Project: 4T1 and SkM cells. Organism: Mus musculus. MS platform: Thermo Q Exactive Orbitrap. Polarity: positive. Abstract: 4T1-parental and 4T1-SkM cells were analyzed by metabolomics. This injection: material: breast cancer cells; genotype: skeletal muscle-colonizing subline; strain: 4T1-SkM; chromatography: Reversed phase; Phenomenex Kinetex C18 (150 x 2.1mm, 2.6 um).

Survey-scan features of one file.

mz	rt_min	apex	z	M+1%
135.945	4.65	6.3e4	-	-
125.961	4.65	5.0e4	-	-
114.961	4.65	2.8e4	-	-
316.914	4.65	2.7e4	-	-
83.517	4.65	2.3e4	-	-
160.965	4.66	3.5e4	-	-
103.038	4.66	3.1e4	-	-
217.998	4.66	2.6e4	-	-
303.920	4.66	2.0e4	-	-
112.520	4.67	5.2e4	-	-
90.008	4.67	4.5e4	-	-
196.039	4.67	3.1e4	-	-
225.987	4.67	2.8e4	-	-
101.984	4.67	2.5e4	-	-
172.133	4.67	2.3e4	-	-
144.992	4.67	2.1e4	-	-
133.968	4.67	3.0e4	-	-
114.017	4.67	2.7e4	-	-
168.010	4.67	2.5e4	-	-
150.027	4.67	2.1e4	-	-
181.014	4.68	3.1e4	-	-
107.085	4.68	2.5e4	-	-
190.003	4.68	2.1e4	-	-
112.520	4.69	4.4e4	-	-
93.015	4.69	3.0e4	-	-
117.055	4.69	2.3e4	-	-
97.065	4.71	2.7e4	-	-
103.087	4.71	2.4e4	-	-
237.221	4.71	2.2e4	-	-
95.031	4.72	2.5e4	-	-
130.123	4.72	2.4e4	-	-
103.956	4.72	2.4e4	-	-
131.997	4.72	2.3e4	-	-
241.998	4.72	2.0e4	-	-
114.961	4.73	2.6e4	-	-
140.002	4.73	2.5e4	-	-
109.065	4.73	2.2e4	-	-
119.957	4.73	1.8e4	-	-
170.488	4.73	1.8e4	-	-
149.060	4.73	2.4e4	-	-
140.069	4.74	1.8e4	-	-
214.089	4.74	2.2e4	-	-
100.024	4.74	2.1e4	-	-
116.962	4.74	1.7e4	-	-
104.107	4.75	3.5e4	-	-
584.088	4.75	2.4e4	-	-
75.100	4.76	2.2e4	-	-
90.020	4.77	3.2e4	-	-
128.042	4.77	2.5e4	-	-
153.033	4.77	2.1e4	-	-
160.965	4.78	2.6e4	-	-
113.035	4.79	3.4e4	-	-
83.037	4.79	2.3e4	-	-
174.112	4.79	2.1e4	-	-
129.054	4.79	2.8e4	-	-
86.026	4.79	2.4e4	-	-
269.247	4.79	2.3e4	-	-
141.055	4.79	2.0e4	-	-
110.522	4.80	4.7e5	-	-
100.030	4.80	3.7e4	-	-
172.996	4.80	2.1e4	-	-
211.039	4.80	2.1e4	-	-
171.959	4.80	2.1e4	-	-
89.035	4.82	2.0e4	-	-
179.493	4.82	2.2e4	-	-
98.995	4.83	2.4e4	-	-
201.148	4.83	2.2e4	-	-
140.002	4.83	2.0e4	-	-
183.985	4.83	5.0e4	-	-
223.169	4.83	1.9e4	-	-
119.085	4.83	1.8e4	-	-
110.522	4.84	4.5e5	-	-
107.517	4.84	2.8e4	-	-
297.242	4.84	2.3e4	-	-
165.091	4.84	2.2e4	-	-
129.054	4.85	2.9e4	-	-
190.002	4.85	2.1e4	-	-
130.123	4.85	1.9e4	-	-
70.514	4.86	1.9e4	-	-
128.042	4.88	2.8e4	-	-
181.014	4.88	2.6e4	-	-
138.991	4.88	2.6e4	-	-
176.952	4.88	2.5e4	-	-
173.023	4.88	2.0e4	-	-
95.031	4.88	1.9e4	-	-
171.034	4.88	1.6e4	-	-
170.958	4.89	2.2e4	-	-
260.924	4.89	2.0e4	-	-
119.086	4.89	1.6e4	-	-
241.179	4.90	2.3e4	-	-
302.914	4.90	2.3e4	-	-
168.999	4.90	2.2e4	-	-
177.007	4.90	2.1e4	-	-
405.009	4.90	1.6e4	-	-
110.522	4.90	3.9e5	-	-
113.096	4.90	1.7e4	-	-
136.112	4.91	1.9e4	-	-
104.107	4.92	2.9e4	-	-
174.112	4.92	2.2e4	-	-
218.974	4.92	1.8e4	-	-
141.979	4.94	4.4e4	-	-
157.028	4.94	2.2e4	-	-
174.991	4.94	1.9e4	-	-
120.102	4.94	1.7e4	-	-
135.003	4.95	2.3e4	-	-
100.024	4.95	1.8e4	-	-
140.071	4.95	1.8e4	-	-
220.934	4.95	1.7e4	-	-
145.954	4.95	1.6e4	-	-
110.522	4.95	3.7e5	-	-
124.112	4.95	1.7e4	-	-
113.035	4.96	2.0e4	-	-
179.064	4.96	1.5e4	-	-
100.030	4.98	2.9e4	-	-
